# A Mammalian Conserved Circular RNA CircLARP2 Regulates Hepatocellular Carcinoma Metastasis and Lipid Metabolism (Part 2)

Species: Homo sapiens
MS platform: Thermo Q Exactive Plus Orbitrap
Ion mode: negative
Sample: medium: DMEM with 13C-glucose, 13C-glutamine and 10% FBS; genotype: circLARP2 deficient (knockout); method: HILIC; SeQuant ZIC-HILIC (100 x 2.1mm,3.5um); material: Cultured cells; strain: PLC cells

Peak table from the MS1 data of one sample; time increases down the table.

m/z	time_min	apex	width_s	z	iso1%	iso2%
322.887	3.35	1.7e5	100	-	-	-
372.185	3.35	5.6e5	3	1	21	-
485.169	3.36	2.9e5	3	1	25	-
118.927	3.36	5.9e5	36	-	-	-
243.160	3.36	3.0e5	2	-	-	-
789.545	3.36	2.5e5	60	-	-	-
522.115	3.36	2.0e5	3	-	-	-
658.090	3.36	2.0e5	3	-	-	-
174.864	3.37	3.7e5	70	-	-	-
788.545	3.37	3.0e5	66	-	-	-
174.887	3.37	2.1e5	100	-	-	-
766.534	3.37	1.4e5	44	-	-	-
218.853	3.37	1.5e5	89	-	-	-
251.129	3.37	1.4e5	2	-	-	-
118.933	3.38	1.9e5	91	-	-	-
309.171	3.40	3.9e5	2	1	17	-
258.901	3.41	2.0e5	40	-	-	-
270.207	3.42	2.2e5	2	-	-	-
237.149	3.43	5.5e5	2	1	17	-
307.116	3.44	4.5e5	2	1	15	-
154.063	3.44	1.9e5	2	-	-	-
202.858	3.44	1.6e5	90	-	-	-
201.859	3.44	4.9e5	58	-	-	-
230.869	3.44	2.6e5	32	-	-	-
198.864	3.44	2.4e5	12	-	-	-
217.854	3.44	2.0e5	66	-	-	-
216.854	3.44	9.0e5	83	-	-	-
256.846	3.44	2.7e5	84	-	-	-
221.154	3.45	9.3e5	2	1	17	-
497.138	3.45	1.8e5	2	-	-	-
351.134	3.45	1.4e5	2	-	-	-
429.151	3.45	2.7e5	2	-	-	-
220.147	3.45	2.3e5	2	-	-	-
199.851	3.47	5.2e5	32	-	-	-
158.978	3.48	1.6e5	2	-	-	-
210.077	3.49	2.1e5	2	-	-	-
192.830	3.50	1.7e5	33	-	-	-
263.165	3.53	5.4e5	2	1	20	-
132.868	3.53	3.1e5	31	-	-	-
176.859	3.53	1.4e5	56	-	-	-
